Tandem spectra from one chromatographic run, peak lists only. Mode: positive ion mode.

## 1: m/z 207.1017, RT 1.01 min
dominant	164.8972 189.0482
intermediate	135.1269 147.0670 151.0437 160.9717 178.9672 189.9583
minor	109.1143 119.0369 121.0802 124.9964 132.9918 136.9823 139.0805 147.9919 149.1318 162.0402 163.0021 164.0841 166.0010 175.0924

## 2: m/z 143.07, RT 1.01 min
dominant	101.8715 124.9656
intermediate	82.9034 96.9851 98.9585 101.0244 111.0436 115.0900
minor	70.9432 71.9368 84.9863 86.9475 98.0119 99.9951 112.9500 125.9263

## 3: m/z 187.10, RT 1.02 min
dominant	145.9182 168.9695
intermediate	126.9630 131.0344 141.0486 142.9998 145.0424 151.0065 155.0618 158.9321 169.8213
minor	123.0868 127.8872 129.0789 142.1051 157.0618 160.1201

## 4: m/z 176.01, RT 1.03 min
dominant	147.9666 158.0451 159.1015
intermediate	89.0410 98.1132 115.0888 130.0658 131.0400 133.1438 134.0299 144.0047 147.0926 148.9927 176.0085
minor	71.9703 87.9819 101.1006 106.9241 118.9795 134.9317 159.9704 166.9185

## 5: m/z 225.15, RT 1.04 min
dominant	207.0050
intermediate	138.9541 149.0931 155.0127 165.1120 166.1317 179.0696 181.0636 182.9904 183.9945 189.1556 193.1769 197.0220 207.8468
minor	141.0940 150.9833 153.0914 161.0656 167.0172 169.1223 192.1705 195.0389

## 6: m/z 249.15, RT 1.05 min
dominant	203.1316 230.9698
intermediate	149.0361 160.9749 174.9658 177.2061 185.0973 189.1094 190.0867 191.1371 204.0138 207.0067 216.9296 219.2032 221.0986 232.1631
minor	81.0330 152.9306 188.1797 193.0867 205.1559 207.9033

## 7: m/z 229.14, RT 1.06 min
dominant	211.0038
intermediate	128.9010 140.8428 146.8618 183.1052 187.1758 193.1504 201.2243
minor	110.9959 151.0448 169.1311 169.9421 185.0063 188.0919 196.9872 211.9343 214.1609

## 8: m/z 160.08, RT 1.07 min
dominant	114.0630 118.0508 141.9802 143.1482
intermediate	88.0805 97.9584 100.1069 104.0695 108.9951 114.9399 118.8598 128.1055 130.0076 132.0129
minor	57.9500 84.9557 98.9517 116.0581 117.1216

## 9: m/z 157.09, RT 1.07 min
dominant	138.9502
intermediate	96.9161 110.8974 113.0231 115.0585 120.9867 129.0715 140.0677
minor	75.0231 82.9910 98.9898 114.0207 115.9159 124.9420 127.0070 142.1264

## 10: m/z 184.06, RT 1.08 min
dominant	141.9090 156.0806 166.0188
intermediate	112.1020 123.9212 125.0120 127.9732 138.0659 138.9676 139.9792 142.9812 152.1169 167.1072
minor	93.9695 95.0469 97.0663 100.0799 102.0560 114.0504 125.8750 127.1253 148.0752

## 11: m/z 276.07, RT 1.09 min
dominant	234.8522 248.1243 258.1151
intermediate	194.0556 212.0078 216.0009 218.1606 220.1343 229.0419 230.0917 231.9619 234.1112 240.1980 255.1438 257.0775 259.1221
minor	172.9910 179.2268 182.9827 189.1499 196.0935 249.0113

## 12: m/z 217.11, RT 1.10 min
dominant	175.8654 199.0237
intermediate	142.9211 155.0574 157.1205 170.9765 172.9583 174.9659 177.0400 189.0234 193.9486 195.8956 200.0245 205.0879 205.8441
minor	107.0265 138.9226 158.1644 174.1213 187.0524 192.9008 197.0473

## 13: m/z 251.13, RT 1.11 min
dominant	209.9559 233.0269
intermediate	178.0422 190.9838 193.1163 205.0129 207.0479 208.9837 215.0276 219.1594 220.9560 222.9732 227.8738 238.9308
minor	153.0231 159.8508 163.0654 166.9520 179.1566 187.1059 189.1963 234.1901

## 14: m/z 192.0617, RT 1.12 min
dominant	150.8480
intermediate	149.9496 156.1430 163.9807 173.9074 175.0891 179.8825
minor	119.0022 128.0303 132.0895 135.0637 135.9278 146.0219 147.9146

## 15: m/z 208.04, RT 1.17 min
dominant	166.8695 190.0533
intermediate	147.1334 162.0235 163.0453 163.9655 165.9694 177.8491 179.9609 184.9729 186.9427 188.8542 191.1100 199.1488
minor	98.0164 108.9543 112.1188 120.0518 135.0839 149.0892 164.9676 191.8592

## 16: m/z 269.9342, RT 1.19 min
dominant	223.8384 228.8771
intermediate	223.1454 226.0144 226.9566 227.9755 241.9494 246.8446 251.1003 252.1560
minor	179.0455 197.0569 210.0539 214.9291 225.1371 240.1082 241.0719

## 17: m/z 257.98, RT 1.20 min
dominant	216.8146 239.9247
intermediate	198.9459 212.0572 214.0297 215.0538 215.8626 234.7485 239.0867
minor	210.9081 213.1337 229.1866 229.9583 233.9011 236.8475 241.0659

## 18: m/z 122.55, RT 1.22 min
dominant	81.8891 103.9595
intermediate	95.0136 102.0305 104.9385 111.0432 113.0463
minor	103.0021 106.0083

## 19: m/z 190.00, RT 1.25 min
dominant	148.8254 161.9808 172.0366
intermediate	68.0299 107.8802 121.9533 129.1388 133.9828 144.0021 145.9768 147.0194 147.9498 159.9929 163.1530 166.9491 168.9293 170.9456 173.1495 177.7841
minor	106.0663 115.9276 122.9824

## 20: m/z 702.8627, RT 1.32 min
dominant	430.7611 566.6705 634.5334
intermediate	498.7744
minor	362.7470

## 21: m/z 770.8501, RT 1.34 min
dominant	634.5969 702.6216
intermediate	430.7625 498.6683 566.6680
minor	362.6764

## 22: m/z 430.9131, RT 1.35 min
dominant	362.7422
intermediate	226.9457 294.7988

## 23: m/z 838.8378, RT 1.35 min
dominant	702.5464 770.5012
intermediate	430.8698 566.6951 634.6865
minor	498.6896

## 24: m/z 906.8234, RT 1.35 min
dominant	634.6816 702.5034 770.5248 838.5400
intermediate	430.8504 498.7808 566.7637
minor	872.6532

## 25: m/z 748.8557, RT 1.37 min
dominant	612.6696 680.5447
intermediate	430.7425 476.7293 544.6292
minor	362.7471 408.7224 498.7043 681.1274

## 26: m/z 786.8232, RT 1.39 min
dominant	650.5983 718.5485
intermediate	446.6564 514.6548 582.6392 634.6472 702.5627
minor	498.7410 514.1189 566.8433 651.1002

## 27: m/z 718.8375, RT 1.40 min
dominant	446.7411 582.6838 650.5872
intermediate	566.6653 582.1256 634.5615
minor	378.7238

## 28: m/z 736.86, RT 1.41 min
dominant	430.7162 566.6712 600.5179 634.7254 668.5994 702.5659
intermediate	226.9497 362.7293 498.7213 554.7803 560.5729 634.1653 667.9017 718.4977
minor	294.7236 365.2324 380.8893 522.6955 690.4332 708.7288 713.0225 717.3757

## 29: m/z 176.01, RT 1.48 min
dominant	158.0145
intermediate	129.9548 132.1341 146.0711 159.0261
minor	107.9077 115.9173 133.9078 135.1060 139.9574 163.8974 167.1857

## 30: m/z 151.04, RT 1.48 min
dominant	109.9232
intermediate	127.8793 131.9829 132.9998
minor	88.0049 113.9937 139.1422

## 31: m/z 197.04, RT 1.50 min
dominant	150.9204 155.0497 179.0222
intermediate	135.0849 135.9737 136.9658 138.0748 141.1441 151.9889 153.1608 155.9580 161.0207 165.0367 169.1588 175.9855 178.0911 180.1030 184.9316 187.7954
minor	109.0410 154.0451 177.0616

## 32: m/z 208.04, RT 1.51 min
dominant	166.8955
intermediate	184.8734 189.9900 198.7837
minor	149.9568 162.1029 165.1444 166.0128 177.9813 180.0463 189.0567 191.0158

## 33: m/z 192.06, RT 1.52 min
dominant	174.0684 183.1663
intermediate	117.9931 150.9387 155.9088 164.0231 174.9090
minor	71.8809 74.0287 118.9423 132.0423 134.0750 141.9950 146.0884 146.9841 162.1449 163.0307 165.0245 171.1911

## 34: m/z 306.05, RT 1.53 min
dominant	172.9199 214.9906 265.0365 287.0469 288.0696 289.0151 296.9074
intermediate	166.1573 232.8659 245.0468 246.1184 259.0965 260.1126 262.0316 263.0849 269.2183 275.9442 277.0833 278.3037 290.8345 297.8492 300.0196

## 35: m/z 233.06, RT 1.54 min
dominant	142.8890 214.9813 223.8622
intermediate	173.0320 187.0860 189.0953 203.0399 205.0422 215.8989
minor	96.9283 109.9099 132.0062 155.9284 174.1469 191.0356 192.1772 197.1703 201.0436 209.9892 210.7798 214.0707 217.0734

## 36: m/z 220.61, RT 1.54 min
dominant	159.9826 178.9596 202.0952 203.1434 212.1027
intermediate	137.0857 138.0860 139.0618 159.0439 160.9711 173.9205 175.0567 175.9763 177.0738 178.0935 188.9907 189.8796 190.8475 192.0063 192.9142 199.9428 204.0302

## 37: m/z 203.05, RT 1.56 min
dominant	161.9245
intermediate	164.9345 171.0647 175.0762 179.8186 184.9500
minor	143.0081 157.1531 160.1010 161.1526 186.1745 194.1916

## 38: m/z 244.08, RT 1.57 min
dominant	202.9117 226.0098
intermediate	112.0623 126.0255 183.9220 198.1815 216.1595 225.0960 227.0155 229.1228 235.2408
minor	138.9105 164.0983 181.1897 182.2333 197.2426 198.8951 200.1452 201.0306 202.1686 212.0989 221.0754

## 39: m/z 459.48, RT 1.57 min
dominant	278.7074 357.3963 361.1281 369.0309 417.7427 441.4276 450.2829
intermediate	245.1777 280.3099 328.9984 339.0653 347.1404 358.8224 361.9139 370.6954 378.8340 379.8317 387.1425 430.3746 436.6707 440.7610 442.2189

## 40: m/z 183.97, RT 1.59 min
dominant	123.9312 141.9415 165.9573
intermediate	125.0552 128.1039 137.9705 156.0590 165.0474 166.9605 175.2211
minor	71.0283 95.0493 97.9906 102.1316 109.0927 112.1479 123.0896 135.8963 139.0014 140.9767 153.9679 155.0127

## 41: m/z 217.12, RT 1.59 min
dominant	188.9977 198.9993
intermediate	127.0419 147.0699 149.0912 155.0435 157.0379 161.1142 171.0157 173.0923 180.9715 199.9995 207.8361
minor	72.9865 110.9736 137.0559 139.1204 142.8427 163.0677 174.0592 175.1461 202.0713

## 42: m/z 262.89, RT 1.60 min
dominant	164.8289 244.1424 245.0158
intermediate	217.0325 234.1772 235.1455
minor	142.9412 202.9904 206.1578 216.0254 218.0865 219.0577 219.9395 221.0954 231.0199 231.9893 241.9346 245.9834

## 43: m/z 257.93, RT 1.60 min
dominant	239.2209 240.1533 240.8244
intermediate	169.0946 185.0190 197.1916 198.0970 198.8282 202.0455 211.0221 212.1799 213.2013 214.2684 215.1299 216.2415 221.1136 227.2355 227.8912 229.1613 230.2126 234.8898 248.9563

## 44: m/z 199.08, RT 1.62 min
dominant	59.9208 82.9399 96.9171 163.1462 180.9994
intermediate	68.9964 80.9679 86.0480 92.8640 94.8936 99.9251 106.9015 109.0363 110.9711 114.0344 121.0121 125.0313 128.0649 139.0814 153.0137 157.1363 158.0563

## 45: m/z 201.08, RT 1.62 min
dominant	59.9377 128.9807 183.0085
intermediate	110.9362 140.9574 146.9320 155.0718 158.9860 159.8952 184.0441
minor	73.8897 100.9376 108.9524 114.0533 126.1149 128.0854 142.1715 153.0562 156.0739 165.0254 169.9862 178.0656

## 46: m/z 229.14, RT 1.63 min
dominant	211.0466
intermediate	128.9422 146.9867 183.0795 193.0696 201.0497
minor	124.1610 141.0871 155.1113 168.9846 170.0280 187.0562 187.9279 191.2446 211.9194

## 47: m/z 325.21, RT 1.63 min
dominant	269.1374
intermediate	268.1758 289.1891 307.1496
minor	279.1344 315.8463

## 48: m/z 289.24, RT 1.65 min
dominant	271.1089
intermediate	145.0871 229.0948 243.1221 244.1641 247.8361 253.1071 259.1753 272.0475 279.7885
minor	161.1658 200.9931 202.0657 203.1257 217.1520 245.1576 256.9976 261.0798 261.7379 267.1234 267.8973 280.8996

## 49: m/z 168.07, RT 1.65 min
dominant	125.8660 149.9511
intermediate	121.9581 137.9611 139.8952
minor	85.9749 97.9650 107.8703 109.0034 112.0034 123.8464 125.0501 151.1682

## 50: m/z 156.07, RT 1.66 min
dominant	109.9366 113.9470 137.9816
intermediate	86.0310 96.0062 110.8835 112.0139 121.1120 128.0578 138.9943
minor	60.0243 71.8982 88.0414 96.8983 99.9875 105.9156 112.9749 123.9635 129.1625

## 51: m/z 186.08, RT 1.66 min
dominant	144.0559 168.0386
intermediate	125.9427 127.0910 139.9183 141.9959 150.1086 153.9958 158.0262 169.0070
minor	88.0035 98.0126 99.9626 104.0853 113.9903 123.9538 137.9902 144.9672 177.0186

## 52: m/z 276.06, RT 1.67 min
dominant	258.0524
intermediate	161.0387 187.9484 190.1250 199.0197 204.0743 215.2375 216.1332 230.2402 231.2264 231.9490 234.0886 234.8220 240.0457 244.0662 246.1105 248.2285 252.9471 257.0203 259.2405 261.0178 266.0381

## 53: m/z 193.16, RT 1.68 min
dominant	175.0881
intermediate	157.1026 174.1820
minor	116.9060 137.0404 150.9996 165.1403 175.9872

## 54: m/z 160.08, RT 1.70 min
dominant	141.9558
intermediate	60.0206 83.8666 99.9150 100.8761 112.1321 113.9960 118.0069 128.0336 131.8999
minor	86.0825 86.8932 87.9999 90.9456 97.9272 115.0021 116.1163 116.9620 130.0867

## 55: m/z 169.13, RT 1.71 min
dominant	151.0180
intermediate	94.9482 108.9987 110.9523 123.0191 124.9933 126.0937 126.9589 127.9103 133.0634 141.0360 152.0880
minor	84.9086 99.0400 110.0924 112.9669 138.9474

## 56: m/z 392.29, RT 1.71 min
dominant	148.9961 374.1116 375.1432
intermediate	147.1614 149.9955 167.1419 168.0098 203.0282 260.8483 280.1336 288.9458 321.1746 331.0627 333.0167 346.1525 348.2402 356.0884 362.2001 377.2409 378.2362 383.0574 383.7636

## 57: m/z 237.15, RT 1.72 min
dominant	201.1076 219.0224
intermediate	176.1389 177.0553 178.0763 179.1657 181.0359 183.1076 191.1495 192.0365 193.1664 195.0249 207.0615 209.0741 220.1479
minor	135.1297 138.8960 149.1649 158.9581 206.1861 210.0306 220.9510

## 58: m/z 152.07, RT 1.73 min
dominant	82.9497 109.8940 110.9402
intermediate	109.0341 123.9149 133.9809 135.0409
minor	95.9321 125.0906

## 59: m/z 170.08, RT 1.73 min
dominant	128.0020 151.9742
intermediate	109.9497 110.8867 124.0564 125.9972 138.0354 142.0354 153.0690
minor	82.0373 85.9172 125.0328 127.0008 128.9750 142.9735

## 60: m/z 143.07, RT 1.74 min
dominant	110.9696 124.9813
intermediate	82.9571 96.9804 101.8981 115.0215 125.9352
minor	68.9395 71.0118 84.0522 85.9517 87.0906 98.9835 99.9599 107.0064

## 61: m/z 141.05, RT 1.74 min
dominant	108.9313 123.0123 141.0467
intermediate	71.0381 80.9898 94.9722 96.9971 98.8808 100.0589 112.9591 124.1320
minor	84.9206 98.0266 113.9633

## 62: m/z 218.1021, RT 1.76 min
dominant	167.9111 176.0383 186.0178 200.0083
intermediate	125.9641 133.0160 138.1070 139.9065 158.0191 172.0269 173.1065 174.0939 174.9142 176.8203 182.0245 190.0687 201.1701
minor	156.1561 159.1569 189.0887 206.0806 209.1098

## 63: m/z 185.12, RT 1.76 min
dominant	166.9971
intermediate	125.0471 139.0597 142.9944 149.0937 153.0135 157.0454 168.1173
minor	81.0169 92.9361 96.9959 110.9876 113.0382 114.9778 121.1074 126.1678 129.0397 140.1687 140.9928 142.0570 155.0301 176.1610

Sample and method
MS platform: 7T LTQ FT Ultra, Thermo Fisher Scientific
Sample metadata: run type: pooled QC; method: reverse phase LC, positive ESI, FT-ICR
Project: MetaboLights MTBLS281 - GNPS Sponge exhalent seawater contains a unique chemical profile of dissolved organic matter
